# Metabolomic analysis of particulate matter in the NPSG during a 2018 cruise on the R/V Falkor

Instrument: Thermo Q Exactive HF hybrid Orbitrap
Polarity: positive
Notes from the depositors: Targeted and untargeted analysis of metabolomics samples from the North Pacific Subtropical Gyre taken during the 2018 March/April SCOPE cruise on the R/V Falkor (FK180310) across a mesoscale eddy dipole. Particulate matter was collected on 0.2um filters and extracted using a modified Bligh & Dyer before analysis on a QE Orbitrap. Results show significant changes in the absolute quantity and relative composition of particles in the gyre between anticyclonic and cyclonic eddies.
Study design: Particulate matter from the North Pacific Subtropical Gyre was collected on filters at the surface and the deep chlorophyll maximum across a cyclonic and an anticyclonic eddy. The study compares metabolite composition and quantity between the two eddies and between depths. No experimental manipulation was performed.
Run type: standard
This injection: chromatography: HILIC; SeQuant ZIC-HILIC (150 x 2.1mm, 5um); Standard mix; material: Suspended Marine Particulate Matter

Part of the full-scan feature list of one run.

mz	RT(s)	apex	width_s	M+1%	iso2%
61.029	2	1.0e6	6	-	-
85.077	5	9.5e6	4	-	-
124.087	5	5.5e6	3	-	-
179.093	5	5.4e6	3	-	-
83.061	5	4.0e6	3	-	-
99.056	5	2.8e6	3	-	-
113.071	5	1.7e6	3	5	-
74.061	5	1.6e6	4	-	-
137.082	5	1.4e6	3	-	-
75.056	5	1.2e6	5	-	-
70.066	5	5.9e5	4	-	-
81.045	5	5.8e5	3	-	-
109.076	5	5.0e5	6	-	-
86.061	5	4.9e5	5	-	-
95.061	5	4.7e5	5	-	-
103.051	5	3.7e5	5	-	-
101.025	5	3.3e5	6	-	-
84.056	7	5.6e6	3	-	-
85.040	7	2.5e6	3	-	-
112.051	7	6.1e5	4	-	-
115.051	7	5.3e5	5	-	-
231.116	7	3.2e5	6	-	-
128.954	8	4.3e6	4	-	-
74.097	8	4.1e6	4	4	-
73.077	8	3.8e6	4	-	-
88.076	8	1.3e6	67	-	-
138.103	8	8.2e5	4	-	-
123.056	8	7.9e5	5	-	-
136.087	8	7.1e5	4	-	-
154.098	8	7.1e5	4	-	-
136.062	8	6.1e5	4	-	-
163.098	8	5.8e5	5	-	-
108.056	8	5.7e5	4	-	-
62.982	8	5.2e5	4	-	-
100.051	8	5.1e5	4	-	-
166.098	8	5.0e5	4	-	-
143.082	8	4.8e5	4	-	-
125.071	8	4.5e5	144	-	-
150.103	8	4.4e5	4	-	-
178.986	8	4.3e5	7	-	-
152.082	8	3.9e5	4	-	-
117.103	8	3.7e5	5	-	-
141.102	8	3.7e5	4	-	-
111.056	8	3.6e5	12	-	-
180.113	8	3.5e5	4	-	-
72.081	8	3.3e5	39	-	-
207.124	8	3.2e5	4	-	-
204.124	8	3.0e5	4	-	-
125.108	8	3.0e5	4	-	-
139.087	8	2.9e5	4	-	-
139.123	8	2.9e5	4	-	-
234.134	8	2.8e5	19	-	-
94.066	13	2.9e5	20	-	-
296.046	16	6.2e6	56	4	-
269.035	16	7.7e5	53	-	-
341.104	16	6.8e5	39	6	-
87.092	72	5.4e5	4	-	-
87.092	77	1.1e6	4	-	-
101.071	77	3.8e5	4	-	-
87.092	84	2.9e5	4	-	-
338.342	93	1.5e6	390	-	-
325.237	94	4.6e5	18	21	-
432.118	96	7.5e5	7	17	11
387.180	96	3.1e5	7	24	-
404.207	96	3.1e5	7	27	-
378.309	97	3.8e5	8	30	-
109.102	98	3.3e5	380	-	-
228.196	102	3.2e5	23	15	-
260.165	105	9.5e5	10	18	-
149.023	107	3.9e5	59	-	-
135.102	111	4.2e5	193	-	-
344.228	113	3.4e5	7	15	-
121.101	116	3.1e5	511	-	-
300.202	116	3.1e5	7	-	-
226.180	118	2.9e5	13	-	-
151.042	119	9.2e5	6	-	-
87.045	119	4.8e5	7	-	-
239.149	121	4.2e5	6	12	-
100.076	123	6.4e5	460	7	-
383.104	125	4.1e5	8	13	18
114.092	126	5.3e5	256	-	-
195.123	126	5.2e5	6	-	-
138.091	128	2.6e6	484	9	-
231.170	131	4.4e5	6	-	-
358.260	131	3.3e5	5	-	-
202.180	131	3.1e5	7	-	-
97.065	132	8.3e5	222	-	-
169.086	132	7.5e5	487	11	-
95.086	132	5.4e5	441	8	-
183.102	132	4.7e5	345	-	-
227.128	132	4.2e5	84	11	-
139.075	132	3.5e5	524	-	-
339.244	132	3.1e5	4	-	-
239.139	133	9.8e5	6	15	14
132.102	133	4.7e5	7	-	-
109.065	133	3.8e5	456	-	-
124.087	134	9.6e5	130	7	-
98.072	134	3.7e5	10	-	-
101.071	134	3.2e5	4	-	-
152.071	136	9.3e5	19	-	-
124.041	142	1.8e6	71	-	-
136.062	142	6.6e5	23	-	-
166.046	142	5.3e5	44	11	-
168.066	142	3.4e5	210	-	-
298.097	143	8.0e6	20	11	4
238.107	143	6.9e6	17	12	1
104.071	143	9.6e5	215	5	5
94.546	144	3.1e5	18	-	-
312.040	148	1.7e6	222	-	-
260.113	148	1.4e6	24	-	-
188.038	148	7.9e5	24	8	-
94.547	151	2.9e5	23	-	-
123.055	154	5.9e5	27	-	-
94.546	158	2.8e5	10	-	-
127.050	159	9.6e5	27	6	-
167.093	163	4.1e5	30	-	-
223.046	178	3.0e5	49	-	-
144.982	187	2.1e7	27	4	44
233.915	187	1.2e7	20	5	88
353.936	187	4.0e6	43	4	44
324.846	187	2.9e6	17	6	47
237.911	187	2.4e6	20	6	-
322.847	187	2.1e6	17	6	-
442.869	187	6.3e5	24	-	-
413.778	187	5.6e5	15	-	-
192.888	187	4.4e5	19	-	-
194.886	187	3.8e5	21	-	-
415.776	187	3.7e5	16	-	-
336.202	187	3.3e5	405	17	-
411.780	187	3.2e5	15	-	-
444.867	188	5.2e5	23	-	-
253.113	188	4.1e5	22	-	-
103.956	189	6.2e5	26	-	-
105.954	189	2.9e5	26	-	-
252.109	193	4.2e6	21	-	-
123.081	193	1.6e6	518	-	-
136.062	193	1.4e6	22	-	-
339.345	193	3.9e5	477	-	-
146.081	196	1.2e6	29	-	-
121.966	196	3.8e5	24	-	-
76.040	197	4.3e5	24	-	-
111.081	198	6.0e5	229	8	-
150.112	201	9.5e5	23	8	-
153.074	205	3.9e5	20	-	-
250.988	207	1.2e7	544	-	-
268.014	207	9.9e5	440	-	-
87.092	207	8.0e5	3	-	-
171.084	207	5.3e5	17	12	-
298.097	207	4.1e5	4	-	-
101.071	207	3.7e5	4	-	-
87.092	216	4.8e5	6	-	-
121.040	217	4.2e5	21	-	-
137.096	217	3.4e5	475	-	-
139.050	217	2.8e5	22	-	-
282.279	223	5.6e5	345	-	-
276.196	223	3.1e5	432	-	-
124.039	224	2.4e6	20	-	-
94.546	225	3.3e5	16	-	-
265.003	228	9.1e5	464	-	-
334.186	228	3.0e5	432	-	-
104.071	229	7.6e5	27	-	-
232.154	230	1.3e8	30	12	-
122.097	230	2.7e6	394	-	-
85.029	230	7.7e5	27	-	-
173.081	230	3.5e5	34	-	-
61.040	232	7.9e5	128	-	-
234.159	232	1.1e6	29	11	-
268.104	236	1.3e7	22	10	1
273.089	236	9.5e5	20	-	-
97.065	236	7.0e5	27	-	-
111.081	240	5.4e5	11	-	-
92.037	252	1.1e6	244	9	7
447.095	252	4.9e5	23	-	-
94.546	252	2.8e5	16	-	-
136.062	253	1.2e8	19	6	9
137.059	253	2.3e6	19	-	-
386.042	253	1.9e6	22	7	10
521.097	253	8.9e5	13	15	15
119.035	254	6.5e5	21	8	-
92.037	257	1.0e6	284	-	-
94.546	259	2.9e5	18	-	-
114.066	266	6.6e5	17	-	-
76.040	273	3.4e5	26	-	-
94.546	273	3.0e5	19	-	-
196.083	274	1.1e6	23	9	-
132.066	280	7.3e5	26	-	-
154.053	290	1.2e6	16	5	-
138.055	291	8.4e6	19	8	-
94.546	291	3.0e5	30	-	-
218.139	294	3.7e7	26	11	-
85.029	294	3.0e5	27	-	-
181.102	296	3.9e5	21	-	-
220.143	298	2.9e5	24	-	-
174.022	299	1.6e6	15	8	5
165.022	310	4.1e5	27	-	-
94.546	311	2.9e5	19	-	-
166.086	316	5.6e6	24	10	-
120.081	316	5.3e6	24	9	-
118.065	317	6.0e5	382	10	-
103.055	318	5.5e5	23	11	-
90.092	324	3.9e7	21	5	-
72.081	324	2.7e6	20	4	-
429.156	326	3.2e5	14	-	-
94.546	326	3.2e5	15	-	-
137.046	330	1.6e6	22	-	-
228.098	336	2.8e5	22	-	-
255.091	341	2.7e6	21	11	5
94.547	344	2.8e5	15	-	-
285.144	344	7.8e5	35	15	-
60.082	344	7.7e5	19	-	-
144.102	345	1.4e7	22	-	-
97.065	345	7.3e5	129	-	-
145.105	349	1.1e6	22	-	-
94.546	351	3.0e5	10	-	-
401.125	358	3.4e5	16	-	-
76.076	361	2.0e7	21	3	-
151.144	361	3.8e5	15	-	-
206.139	361	2.9e5	27	-	-
127.073	362	3.1e5	19	-	-
157.097	367	4.3e5	24	9	-
112.051	368	2.6e6	18	4	-
111.081	368	6.2e5	295	-	-
117.049	369	6.0e6	16	2	2
162.112	372	5.8e5	24	7	-
132.102	373	6.2e6	40	7	-
236.124	374	3.3e5	24	-	-
106.087	376	3.1e5	25	-	-
182.067	378	5.4e5	21	-	-
102.128	379	4.0e5	19	9	-
179.005	386	4.9e5	19	-	-
76.076	392	9.7e5	5	-	-
167.037	392	3.5e6	28	6	4
209.084	393	4.2e5	18	15	-
204.123	394	8.0e7	19	9	1
141.066	394	8.9e5	17	8	-
119.084	394	8.8e5	16	9	-
118.086	395	2.5e8	17	6	-
124.100	395	1.5e7	16	-	-
85.029	395	8.2e5	20	-	-
97.992	395	4.9e5	79	-	-
176.139	396	4.1e5	14	-	-
123.097	396	3.9e5	17	-	-
121.032	396	3.0e5	23	-	-
152.057	398	5.2e5	19	-	-
136.062	400	6.4e5	4	-	-
232.154	400	5.2e5	4	-	-
94.546	400	4.8e5	55	-	-
86.097	404	1.9e6	19	-	-
232.154	406	8.9e6	4	-	-
218.139	406	3.3e6	4	-	-
136.062	406	3.2e6	4	-	-
144.102	406	2.0e6	4	-	-
111.092	406	1.2e6	4	-	-
87.092	406	6.8e5	5	-	-
97.065	406	6.7e5	70	-	-
97.077	406	5.3e5	4	-	-
98.072	406	4.5e5	4	-	-
113.108	406	4.2e5	4	-	-
268.104	406	4.0e5	4	-	-
112.087	406	3.7e5	7	-	-
109.076	406	3.2e5	4	-	-
124.076	406	3.1e5	259	-	-
140.082	406	3.0e5	4	-	-
411.989	406	2.9e5	8	-	-
137.027	408	7.0e5	24	-	-
137.046	412	1.1e6	19	-	-
160.097	420	7.3e5	17	-	-
104.053	422	4.2e5	16	-	-
150.058	423	6.0e6	16	5	4
133.032	423	1.4e6	16	5	5
153.077	425	7.0e5	16	-	-
138.055	428	2.2e7	14	8	-
130.050	428	4.2e5	22	-	-
201.025	428	3.9e5	14	-	-
347.145	433	4.7e5	16	22	-
176.128	433	6.8e5	16	9	-
88.022	436	4.2e5	23	-	-
112.051	438	1.1e6	16	-	-
244.093	438	3.9e5	16	-	-
150.022	445	2.9e6	23	5	4
143.082	445	5.7e5	16	-	-
104.017	445	3.1e5	24	-	-
185.092	446	3.3e5	16	-	-
170.118	450	4.8e5	19	-	-
152.057	451	4.8e6	15	6	1
155.054	451	1.8e6	15	5	-
209.084	451	5.0e5	14	9	-
266.123	452	1.9e6	18	11	-
171.113	452	1.2e6	538	-	-
162.112	453	1.4e7	16	7	1
148.060	453	2.9e5	24	-	-
175.108	456	2.0e6	15	7	-
285.144	456	1.9e6	15	15	3
158.081	456	9.2e5	15	9	-
97.065	456	6.3e5	97	-	-
146.118	458	4.7e5	15	-	-
122.081	459	1.1e6	6	-	-
354.051	459	3.1e5	14	-	-
104.071	460	4.1e7	15	4	-
148.097	460	3.2e6	15	7	-
166.064	460	2.6e6	60	-	-
168.069	460	4.6e5	13	-	-
236.149	461	4.1e6	15	-	-
122.081	462	1.1e6	4	-	-
121.032	463	2.4e7	13	4	5
237.153	463	4.4e5	15	-	-
165.058	465	4.0e6	14	-	-
147.047	465	2.8e6	14	7	4
173.092	465	6.2e5	15	7	-
180.102	466	1.4e6	14	10	-
232.155	466	5.4e5	5	-	-
87.092	466	3.8e5	4	-	-
136.062	466	3.3e5	4	-	-
139.050	469	4.6e5	26	-	-
160.097	470	4.7e6	15	8	-
189.123	470	3.1e5	15	-	-
166.086	471	5.2e5	16	11	-
61.040	473	7.0e5	102	-	-
118.086	478	4.8e6	19	5	-
228.134	478	5.3e5	14	10	-
222.109	478	3.3e5	14	-	-
72.081	479	1.6e6	16	5	-
126.137	480	4.6e5	14	-	-
155.082	489	1.4e7	14	8	-
178.107	489	4.3e5	15	-	-
186.954	491	6.2e5	22	10	-
106.087	491	5.8e5	18	-	-
184.956	491	5.4e5	22	-	-
227.980	494	1.3e6	23	-	-
225.982	494	1.2e6	23	-	-
116.071	499	2.7e7	13	6	-
70.066	499	2.9e6	14	4	-
366.051	499	5.2e5	14	-	-
158.118	499	3.3e5	14	-	-
123.115	501	2.4e6	10	6	-
122.108	501	5.9e5	12	-	-
193.089	510	3.3e6	13	9	4
152.071	510	1.3e6	30	-	-
131.070	510	8.9e5	14	8	-
140.004	510	7.5e5	88	-	-
144.102	510	6.7e5	14	9	-
227.018	510	3.2e5	90	-	-
199.041	514	7.7e5	89	-	-
139.018	516	1.6e6	127	-	-
303.155	516	4.3e5	15	14	-
123.115	516	2.8e5	7	-	-
158.015	517	4.9e5	72	-	-
123.040	518	4.5e7	136	12	15
181.031	518	5.6e6	95	-	-
100.025	518	1.7e6	111	-	-
183.029	518	1.6e6	90	-	-
97.992	518	1.2e6	121	-	-
313.000	518	8.6e5	88	-	-
269.011	518	5.7e5	88	-	-
146.081	518	3.4e5	49	-	-
161.063	519	3.0e5	22	-	-
165.071	521	5.5e5	132	-	-
239.021	522	9.7e5	87	-	-
84.012	522	5.3e5	107	-	-
143.082	523	2.5e6	16	7	-
124.044	523	1.8e6	138	-	-
225.021	523	1.1e6	96	25	-
125.045	523	3.4e5	128	-	-
126.041	523	2.9e5	123	-	-
164.067	524	2.1e7	127	11	15
166.086	524	9.6e5	14	9	-
241.019	525	3.9e5	89	-	-
132.102	526	3.6e7	13	7	-
295.129	527	3.0e6	14	15	2
84.081	528	9.6e5	17	7	-
151.042	528	6.5e5	13	-	-
126.091	528	3.8e5	18	-	-
189.123	528	9.0e6	16	9	1
182.081	528	1.6e6	20	13	-
136.076	528	5.7e5	19	10	-
118.087	530	6.9e6	4	5	-
62.061	530	6.7e6	491	-	-
116.071	530	3.7e6	4	-	-
87.092	530	3.6e6	4	-	-
232.154	530	3.3e6	4	-	-
82.014	530	3.2e6	116	3	-
212.095	530	3.0e6	264	9	-
204.123	530	2.3e6	4	-	-
101.071	530	1.8e6	4	-	-
111.092	530	1.7e6	4	-	-
136.062	530	1.3e6	4	-	-
218.139	530	1.3e6	5	-	-
126.103	530	1.2e6	7	-	-
160.097	530	9.8e5	9	6	-
97.077	530	8.8e5	4	-	-
98.072	530	7.2e5	4	-	-
367.094	530	7.2e5	4	-	-
129.102	530	7.1e5	4	-	-
103.087	530	5.6e5	4	-	-
73.077	530	5.5e5	4	-	-
70.066	530	5.5e5	4	-	-
112.087	530	5.4e5	7	-	-
127.087	530	4.8e5	4	-	-
83.015	530	4.5e5	110	-	-
126.066	530	4.5e5	4	-	-
